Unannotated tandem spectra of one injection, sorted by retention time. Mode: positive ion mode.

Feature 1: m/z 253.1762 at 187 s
253.176 1.00
211.127 0.02
207.170 0.02
184.097 0.05
183.093 0.34
153.116 0.48
137.083 0.04
120.054 0.03
105.043 0.02
83.030 0.19

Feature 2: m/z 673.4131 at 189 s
441.265 0.41
343.194 0.25
342.192 1.00
229.102 0.69
213.143 0.27
201.104 0.27
185.146 0.18
129.078 0.13
120.055 0.14
86.066 0.37

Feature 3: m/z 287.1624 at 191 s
287.163 1.00
187.102 0.19
184.092 0.11
183.094 0.09
167.064 0.06
153.115 0.09
147.068 0.09
130.041 0.07
106.046 0.13
105.042 0.84

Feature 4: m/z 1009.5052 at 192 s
1009.503 0.55
921.465 0.10
920.465 0.15
807.371 0.32
708.386 0.50
707.379 1.00
660.311 0.13
523.255 0.17
505.244 0.10
358.171 0.13

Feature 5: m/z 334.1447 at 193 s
259.107 0.04
258.099 0.06
257.093 0.09
188.051 0.11
146.036 0.05
145.060 0.04
144.057 0.40
131.044 0.08
130.040 1.00

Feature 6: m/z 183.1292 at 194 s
140.048 0.06
123.053 0.06
122.060 0.07
121.001 0.05
119.059 0.05
97.940 0.09
93.041 0.12
91.024 0.11
84.930 0.15
72.049 1.00

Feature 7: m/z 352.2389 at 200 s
352.239 1.00
291.202 0.16
290.199 0.76
273.191 0.09
272.188 0.46
221.123 0.04
189.055 0.04
188.051 0.20
160.054 0.12
130.040 0.05

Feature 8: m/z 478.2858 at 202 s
478.286 1.00
476.273 0.22
407.285 0.29
169.056 0.17
168.056 0.92
130.039 0.22
120.055 0.25
110.044 0.19
95.031 0.49
70.033 0.24

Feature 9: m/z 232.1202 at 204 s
156.058 0.47
155.043 0.14
129.045 0.30
127.008 0.11
105.043 0.15
104.973 0.23
95.032 0.16
86.961 0.30
75.989 0.22
69.038 1.00

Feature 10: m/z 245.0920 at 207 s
245.093 1.00
243.168 0.09
243.075 0.15
227.080 0.08
219.081 0.18
218.079 0.80
217.071 0.52
165.070 0.08
120.053 0.10
105.042 0.24

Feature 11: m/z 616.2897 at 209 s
451.221 0.26
308.078 0.30
297.115 0.38
292.187 0.24
291.182 1.00
273.172 0.40
179.028 0.37
177.013 0.26
161.074 0.35
157.064 0.37

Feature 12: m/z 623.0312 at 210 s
623.031 1.00
558.016 0.29
541.006 0.11
540.004 0.87
477.984 0.37
475.991 0.15
455.983 0.12
415.967 0.15
413.973 0.12
393.965 0.19

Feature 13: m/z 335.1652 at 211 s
335.165 1.00
244.107 0.02
231.096 0.07
188.106 0.02
187.104 0.21
131.023 0.02
107.021 0.04
106.046 0.04
105.042 0.69
103.027 0.08

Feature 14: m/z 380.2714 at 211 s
380.271 1.00
363.264 0.09
362.258 0.31
360.246 0.28
212.111 0.52
204.155 0.07
184.114 0.07
182.134 0.13
166.101 0.07
105.042 0.07

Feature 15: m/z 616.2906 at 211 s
614.362 0.76
558.014 0.37
540.006 0.95
534.349 0.71
393.963 0.38
308.079 0.41
293.197 0.39
291.184 1.00
179.027 0.36
177.013 0.41

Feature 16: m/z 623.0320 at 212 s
623.031 1.00
558.015 0.26
541.006 0.10
540.004 0.84
477.984 0.28
475.990 0.13
455.982 0.13
415.968 0.09
413.971 0.10
393.963 0.17

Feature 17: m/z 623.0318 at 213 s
623.031 1.00
558.014 0.25
541.004 0.09
540.004 0.89
477.985 0.37
475.989 0.20
455.983 0.17
415.967 0.15
393.964 0.14
331.943 0.10

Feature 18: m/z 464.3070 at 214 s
464.307 1.00
420.315 0.04
392.292 0.04
391.288 0.12
169.058 0.08
168.056 0.92
139.088 0.06
124.062 0.07
121.075 0.04
95.032 0.23

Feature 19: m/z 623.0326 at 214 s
623.030 1.00
558.016 0.27
540.003 0.83
477.985 0.32
475.990 0.16
455.983 0.14
415.965 0.11
413.972 0.10
393.963 0.20
331.942 0.10

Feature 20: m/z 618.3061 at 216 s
453.236 0.13
308.079 0.14
299.130 0.18
294.203 0.22
293.199 1.00
275.187 0.10
209.099 0.23
179.028 0.13
177.012 0.09
163.090 0.10

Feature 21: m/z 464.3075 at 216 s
464.307 1.00
462.290 0.10
420.313 0.06
391.289 0.17
246.169 0.07
169.058 0.07
168.056 0.76
137.021 0.07
124.062 0.08
95.031 0.22

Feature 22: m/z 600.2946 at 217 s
308.079 0.22
294.203 0.27
293.199 1.00
275.186 0.19
233.044 0.11
209.099 0.36
179.028 0.40
163.090 0.25
162.000 0.24
95.021 0.12

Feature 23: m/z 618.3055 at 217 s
540.004 0.20
453.237 0.13
299.130 0.21
294.202 0.22
293.198 1.00
275.187 0.13
209.099 0.28
179.029 0.13
177.013 0.14
163.090 0.12

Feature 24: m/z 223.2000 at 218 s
223.200 1.00
154.119 0.07
153.116 0.86
83.030 0.22

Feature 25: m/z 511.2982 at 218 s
511.300 0.28
509.282 0.29
509.216 0.29
479.304 0.31
383.093 0.33
382.094 1.00
234.168 0.27
168.056 0.26
130.069 0.23
130.038 0.24

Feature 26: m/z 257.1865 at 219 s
257.186 1.00
188.107 0.04
187.103 0.26
153.116 0.14
110.057 0.02
106.046 0.06
105.042 0.94
103.027 0.07
83.030 0.04
79.024 0.05

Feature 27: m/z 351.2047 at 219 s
351.204 1.00
349.183 0.06
334.198 0.02
333.193 0.19
168.058 0.02
130.041 0.03
121.077 0.02
105.043 0.04
95.031 0.02
91.026 0.02

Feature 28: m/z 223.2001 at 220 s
223.200 1.00
154.119 0.06
153.116 0.85
140.011 0.04
124.054 0.04
120.056 0.04
105.005 0.09
95.020 0.05
84.930 0.04
83.031 0.27

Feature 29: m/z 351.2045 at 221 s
351.205 1.00
349.188 0.33
280.211 0.07
143.101 0.07
142.099 0.19
130.039 0.06
98.069 0.06
95.055 0.09
91.022 0.05
84.050 0.06

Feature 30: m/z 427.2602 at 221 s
427.260 1.00
425.245 0.21
410.247 0.33
393.241 0.06
392.235 0.29
364.239 0.07
258.103 0.08
256.138 0.09
160.021 0.17
105.041 0.05

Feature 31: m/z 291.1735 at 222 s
291.173 0.80
187.103 0.12
144.021 0.06
131.061 0.03
130.040 0.02
106.047 0.06
105.042 1.00
103.029 0.06
91.026 0.03
79.023 0.04

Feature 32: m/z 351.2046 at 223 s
351.205 1.00
349.187 0.29
306.232 0.10
294.231 0.08
291.142 0.06
288.220 0.32
260.221 0.11
175.094 0.05
144.021 0.06
130.040 0.07

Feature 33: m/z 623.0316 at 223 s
623.033 1.00
558.015 0.24
541.007 0.10
540.003 0.94
477.983 0.28
475.990 0.16
455.983 0.14
415.966 0.10
413.972 0.11
393.964 0.18

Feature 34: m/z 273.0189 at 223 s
243.057 0.05
145.023 0.11
144.021 1.00
137.070 0.06
131.061 0.05
129.971 0.10
116.023 0.07
111.959 0.17
105.042 0.10
91.025 0.07

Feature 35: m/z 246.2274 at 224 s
246.227 1.00
244.189 0.04
229.220 0.03
228.216 0.22
202.199 0.03
184.184 0.02
106.059 0.09
105.042 0.02
102.063 0.03
88.046 0.09

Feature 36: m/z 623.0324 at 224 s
623.031 1.00
558.016 0.25
541.010 0.10
540.003 0.82
477.985 0.35
475.990 0.18
455.980 0.18
415.966 0.11
393.964 0.17
331.945 0.07

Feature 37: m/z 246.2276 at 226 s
246.227 1.00
228.214 0.20
202.196 0.05
137.036 0.11
119.059 0.05
106.060 0.14
102.063 0.07
88.045 0.16
84.050 0.07
70.033 0.07

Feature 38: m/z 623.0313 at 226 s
623.032 1.00
558.014 0.31
541.002 0.08
540.003 0.88
477.985 0.33
475.990 0.19
455.984 0.17
415.967 0.10
413.973 0.08
393.963 0.16

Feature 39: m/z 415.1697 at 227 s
398.143 0.10
286.106 0.14
269.078 0.21
214.088 0.15
213.084 0.91
197.060 0.12
196.057 0.65
168.060 0.09
131.044 0.11
130.040 1.00

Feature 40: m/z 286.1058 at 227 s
213.085 0.11
197.059 0.09
196.056 1.00
184.058 0.05
169.060 0.08
168.059 0.41
167.053 0.10
146.036 0.10
130.040 0.31
105.041 0.07

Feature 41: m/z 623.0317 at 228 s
623.031 1.00
558.015 0.31
541.007 0.09
540.005 0.83
477.984 0.35
475.990 0.17
455.982 0.16
413.970 0.11
393.964 0.14
351.952 0.09

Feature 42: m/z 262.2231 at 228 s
262.223 0.26
244.212 0.03
215.202 0.10
214.199 1.00
122.055 0.03
118.060 0.04
88.046 0.22
74.028 0.02

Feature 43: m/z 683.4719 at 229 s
355.229 0.03
354.225 0.21
353.220 1.00
352.209 0.06
351.204 0.22

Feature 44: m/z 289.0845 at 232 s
289.084 0.39
229.045 0.04
202.093 0.03
202.050 0.10
201.047 0.87
184.039 0.10
183.035 1.00
156.022 0.10
155.037 0.05
109.037 0.03

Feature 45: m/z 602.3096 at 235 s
527.279 0.18
473.263 0.21
455.251 0.35
370.235 0.23
277.203 0.58
233.042 0.29
179.028 1.00
162.001 0.45
157.063 0.30
155.067 0.24

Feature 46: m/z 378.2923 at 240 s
378.292 0.67
308.212 0.04
292.206 0.03
291.203 0.19
290.199 1.00
273.191 0.06
272.188 0.27
244.191 0.02
120.054 0.03

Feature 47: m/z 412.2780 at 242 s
412.277 0.28
394.267 0.05
291.205 0.10
290.198 0.42
272.187 0.13
116.044 0.03
115.060 0.10
106.046 0.11
105.042 1.00
103.027 0.04

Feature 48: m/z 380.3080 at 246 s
380.308 1.00
378.293 0.11
362.297 0.07
268.210 0.07
266.197 0.15
222.204 0.07
184.185 0.08
142.099 0.06
140.121 0.07
84.051 0.27

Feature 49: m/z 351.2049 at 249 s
351.205 1.00
349.187 0.21
335.208 0.08
333.191 0.08
333.168 0.08
177.109 0.03
167.088 0.03
117.043 0.03
107.058 0.04
84.055 0.03

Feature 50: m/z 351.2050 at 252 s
351.202 0.34
349.189 1.00
333.164 0.06
332.182 0.06
331.179 0.24
313.163 0.12
241.081 0.07
229.056 0.05
109.074 0.04
105.043 0.05

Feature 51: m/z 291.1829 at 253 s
272.244 0.06
243.236 0.20
242.232 1.00
193.103 0.04
175.088 0.03
151.088 0.03
122.056 0.03
121.075 0.03
118.060 0.07
88.046 0.12

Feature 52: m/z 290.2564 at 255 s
290.256 0.33
272.244 0.06
243.235 0.12
242.232 1.00
121.075 0.06
119.060 0.03
118.059 0.08
93.041 0.05
88.046 0.22
79.024 0.03

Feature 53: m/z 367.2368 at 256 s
367.236 1.00
365.221 0.27
365.151 0.03
347.142 0.02
337.194 0.03
252.147 0.02
250.136 0.02
240.147 0.03
222.131 0.03
81.038 0.02

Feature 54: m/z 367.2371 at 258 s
367.237 1.00
365.221 0.34
337.194 0.03
319.182 0.04
152.050 0.04
145.080 0.03
123.015 0.03
107.058 0.04
105.043 0.05
95.057 0.04

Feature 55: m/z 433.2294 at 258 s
415.264 0.31
335.249 0.27
261.206 0.44
243.195 0.18
173.000 0.14
137.022 1.00
135.092 0.17
121.075 0.17
107.057 0.15
98.956 0.27

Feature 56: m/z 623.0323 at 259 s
623.033 1.00
558.017 0.23
541.006 0.10
540.004 0.83
477.985 0.34
475.990 0.18
455.983 0.15
415.968 0.09
413.971 0.13
393.961 0.18

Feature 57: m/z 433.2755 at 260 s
431.327 0.06
416.263 0.06
415.266 0.18
335.246 0.04
261.209 0.09
138.024 0.07
137.022 1.00
136.037 0.81
107.058 0.04
98.956 0.05

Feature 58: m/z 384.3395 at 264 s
384.338 0.02
382.323 0.03
305.233 0.02
186.192 0.02
185.190 0.15
184.186 1.00
163.129 0.02
130.041 0.02
128.118 0.11

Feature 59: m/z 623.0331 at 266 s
623.031 1.00
558.016 0.28
541.006 0.08
540.004 0.72
477.986 0.34
475.991 0.15
455.982 0.12
415.969 0.12
413.970 0.10
393.963 0.19

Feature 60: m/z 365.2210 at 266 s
365.221 1.00
363.206 0.20
320.212 0.32
302.199 0.22
268.142 0.11
250.129 0.10
222.130 0.10
210.131 0.24
152.046 0.15
106.022 0.13

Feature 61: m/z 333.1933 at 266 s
333.193 1.00
331.175 0.13
317.202 0.21
278.206 0.10
189.024 0.09
171.096 0.10
135.090 0.19
121.075 0.09
95.056 0.14
79.023 0.10

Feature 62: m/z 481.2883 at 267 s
481.287 1.00
479.329 0.20
479.282 0.22
462.333 0.15
202.090 0.66
170.169 0.26
142.063 0.81
140.044 0.48
130.040 0.16
110.045 0.16

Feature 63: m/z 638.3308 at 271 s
555.289 0.14
554.286 0.43
536.273 0.18
336.251 0.24
335.248 1.00
294.062 0.11
220.020 0.11
188.072 0.52
152.048 0.20
122.034 0.14

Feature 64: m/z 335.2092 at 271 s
335.207 1.00
333.194 0.12
321.232 0.05
303.228 0.07
179.124 0.10
154.918 0.06
136.907 0.06
123.054 0.06
121.073 0.06
107.059 0.07

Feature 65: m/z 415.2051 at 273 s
371.201 0.07
353.192 0.04
259.107 0.06
241.096 0.04
135.056 0.14
133.042 0.03
120.063 0.12
119.060 1.00
107.058 0.10
91.025 0.04

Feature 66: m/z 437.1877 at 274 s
437.188 1.00
435.327 0.67
418.299 0.06
376.277 0.14
175.098 0.27
158.070 0.31
130.073 0.04
116.044 0.13
115.061 0.05
112.060 0.07

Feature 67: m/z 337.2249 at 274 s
337.223 0.65
335.209 1.00
291.215 0.05
195.080 0.06
179.049 0.03
145.074 0.04
133.077 0.05
123.056 0.04
105.041 0.05
95.057 0.07

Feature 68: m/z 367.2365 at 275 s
367.236 1.00
365.304 0.01
365.223 0.12
350.226 0.02
349.228 0.11
348.210 0.01
291.182 0.02
250.129 0.02
147.095 0.01
109.038 0.02

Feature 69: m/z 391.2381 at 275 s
391.237 1.00
374.223 0.08
351.174 0.07
347.231 0.18
346.227 0.68
328.217 0.16
236.149 0.34
234.135 0.10
190.140 0.36
134.070 0.11

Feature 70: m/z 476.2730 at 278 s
474.281 0.11
457.271 0.10
456.270 0.29
336.251 0.25
335.248 1.00
306.268 0.14
304.252 0.21
121.076 0.08
95.057 0.07
93.041 0.07

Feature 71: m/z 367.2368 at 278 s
367.236 0.57
365.221 1.00
349.226 0.09
333.163 0.02
257.074 0.04
239.110 0.02
211.066 0.02
207.066 0.04
106.043 0.03
104.079 0.02

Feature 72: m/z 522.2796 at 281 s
350.260 0.04
338.267 0.26
337.263 1.00
263.222 0.04
184.053 0.14
173.000 0.05
109.075 0.05
104.080 0.04
95.057 0.07
81.039 0.05

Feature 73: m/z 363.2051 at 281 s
363.205 1.00
361.254 0.13
361.190 0.22
331.175 0.27
313.165 0.14
273.096 0.06
136.910 0.06
121.043 0.07
93.040 0.07
83.054 0.08

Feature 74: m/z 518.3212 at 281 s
518.321 0.12
515.260 0.05
338.267 0.05
337.263 0.36
185.057 0.07
184.053 1.00
124.973 0.04
104.080 0.23
95.057 0.05
86.067 0.06

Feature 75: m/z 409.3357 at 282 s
409.336 0.44
392.306 0.04
148.094 0.04
147.090 0.41
131.065 0.06
130.061 1.00
129.077 0.63
95.056 0.05
85.054 0.07
84.051 0.76

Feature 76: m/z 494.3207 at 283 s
494.322 0.10
473.194 0.03
311.245 0.04
258.096 0.03
204.156 0.08
185.057 0.04
184.054 1.00
124.975 0.10
104.079 0.23
86.066 0.05

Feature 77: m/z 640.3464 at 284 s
557.305 0.12
556.302 0.38
538.290 0.18
338.267 0.25
337.264 1.00
220.019 0.10
188.072 0.30
152.048 0.08
140.047 0.11
122.034 0.09

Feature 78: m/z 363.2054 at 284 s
363.204 1.00
361.231 0.07
331.180 0.14
313.166 0.10
277.203 0.06
233.061 0.05
172.928 0.04
155.081 0.04
150.105 0.04
121.075 0.04

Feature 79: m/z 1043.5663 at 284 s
523.283 0.15
522.279 0.53
504.269 0.21
417.233 0.15
350.260 0.09
338.267 0.23
337.264 1.00
263.223 0.17
154.988 0.10
106.022 0.12

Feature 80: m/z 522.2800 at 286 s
350.260 0.13
338.268 0.27
337.264 1.00
263.223 0.11
184.053 0.75
173.000 0.17
154.988 0.16
98.956 0.10
95.057 0.08
88.010 0.09

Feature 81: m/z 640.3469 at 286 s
637.458 0.04
556.302 0.10
538.292 0.05
338.267 0.09
337.263 0.26
334.197 0.18
333.193 1.00
188.072 0.12
140.048 0.04
139.088 0.07

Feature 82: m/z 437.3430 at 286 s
437.343 1.00
420.315 0.13
379.295 0.05
378.292 0.20
175.098 0.34
158.070 0.42
130.073 0.05
116.045 0.17
115.061 0.05
112.060 0.11

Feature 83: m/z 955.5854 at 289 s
480.296 0.05
479.292 0.26
478.289 1.00
461.281 0.07
460.278 0.25
417.235 0.05
338.267 0.18
337.264 0.81
306.268 0.05
216.046 0.04

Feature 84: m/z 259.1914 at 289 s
228.962 0.09
210.950 0.17
192.938 0.15
190.944 0.20
172.932 0.38
154.919 0.67
136.907 1.00
118.895 0.28
105.042 0.05
102.897 0.04

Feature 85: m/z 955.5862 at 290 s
542.320 0.19
522.343 0.06
521.341 0.31
520.338 1.00
502.326 0.06
483.244 0.08
478.290 0.14
337.263 0.17
184.054 0.29
104.080 0.17

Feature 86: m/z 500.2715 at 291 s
458.234 0.10
457.229 0.47
337.265 0.14
326.261 0.10
314.268 0.20
313.263 1.00
239.221 0.07
194.984 0.07
184.053 0.14
154.988 0.15

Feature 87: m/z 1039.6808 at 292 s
1039.684 0.09
543.323 0.03
542.321 0.14
522.344 0.05
521.341 0.30
520.337 1.00
502.327 0.06
483.245 0.04
184.053 0.24
104.080 0.18

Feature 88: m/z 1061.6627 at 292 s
628.338 0.03
627.332 0.10
542.319 0.05
520.337 0.03
455.292 0.06
455.210 0.05
454.289 0.16
315.269 0.04
314.266 0.26
313.263 1.00

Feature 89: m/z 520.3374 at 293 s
520.336 0.14
502.326 0.04
337.265 0.03
258.096 0.02
185.056 0.06
184.054 1.00
124.974 0.05
104.079 0.24
86.067 0.05

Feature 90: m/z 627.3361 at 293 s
627.336 1.00
624.039 0.01
466.282 0.05
465.279 0.14
447.264 0.01
379.208 0.02
361.196 0.01
291.064 0.01
241.112 0.01
203.034 0.05

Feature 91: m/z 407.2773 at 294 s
347.209 0.20
311.248 0.34
154.988 0.15
147.054 0.20
135.093 0.12
130.025 1.00
129.041 0.20
98.957 0.13
93.041 0.12
84.014 0.25

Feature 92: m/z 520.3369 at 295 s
520.336 0.16
502.324 0.05
339.279 0.03
337.264 0.06
258.095 0.03
185.057 0.06
184.053 1.00
124.974 0.05
104.080 0.24
86.067 0.05

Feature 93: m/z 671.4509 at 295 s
350.229 0.13
349.226 1.00
348.213 0.05
347.210 0.24
332.116 0.03

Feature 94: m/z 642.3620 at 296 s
598.440 0.12
558.317 0.33
540.309 0.14
340.283 0.33
339.280 1.00
230.080 0.84
188.073 0.33
186.086 0.36
152.049 0.14
122.034 0.12

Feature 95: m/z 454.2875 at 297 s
315.269 0.02
314.266 0.22
313.262 1.00
283.269 0.02
282.266 0.15
239.222 0.03
154.988 0.04
95.057 0.02

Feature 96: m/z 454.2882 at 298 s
335.178 0.04
315.269 0.03
314.266 0.25
313.262 1.00
283.269 0.04
282.267 0.19
239.222 0.03
154.988 0.05
98.956 0.03
95.057 0.03

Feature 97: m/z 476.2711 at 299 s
474.334 0.21
474.290 0.30
473.197 0.62
433.227 0.30
339.279 1.00
337.265 0.55
337.197 0.29
154.921 0.25
136.907 0.22
124.912 0.23

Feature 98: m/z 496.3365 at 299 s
496.335 0.14
493.377 0.02
478.325 0.04
337.264 0.07
313.263 0.05
185.057 0.06
184.054 1.00
124.974 0.07
104.079 0.24
86.067 0.05

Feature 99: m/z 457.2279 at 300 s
457.229 0.19
359.246 0.10
338.268 0.22
337.264 1.00
335.181 0.07
313.263 0.11
173.073 0.10
120.940 0.17
95.057 0.14
81.040 0.10

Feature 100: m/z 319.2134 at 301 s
319.213 1.00
317.171 0.18
301.199 0.13
179.123 0.17
177.107 0.06
161.076 0.04
135.057 0.10
123.055 0.05
110.949 0.07
95.058 0.08

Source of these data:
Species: Coprinopsis atramentaria
Mass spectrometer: impact HD
Run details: extract: methanol; setting: wild collected, mushroom festival, rural; material: mushroom fruiting body tissue
Project: Mount Pisgah Mushrooms 2019 Samples
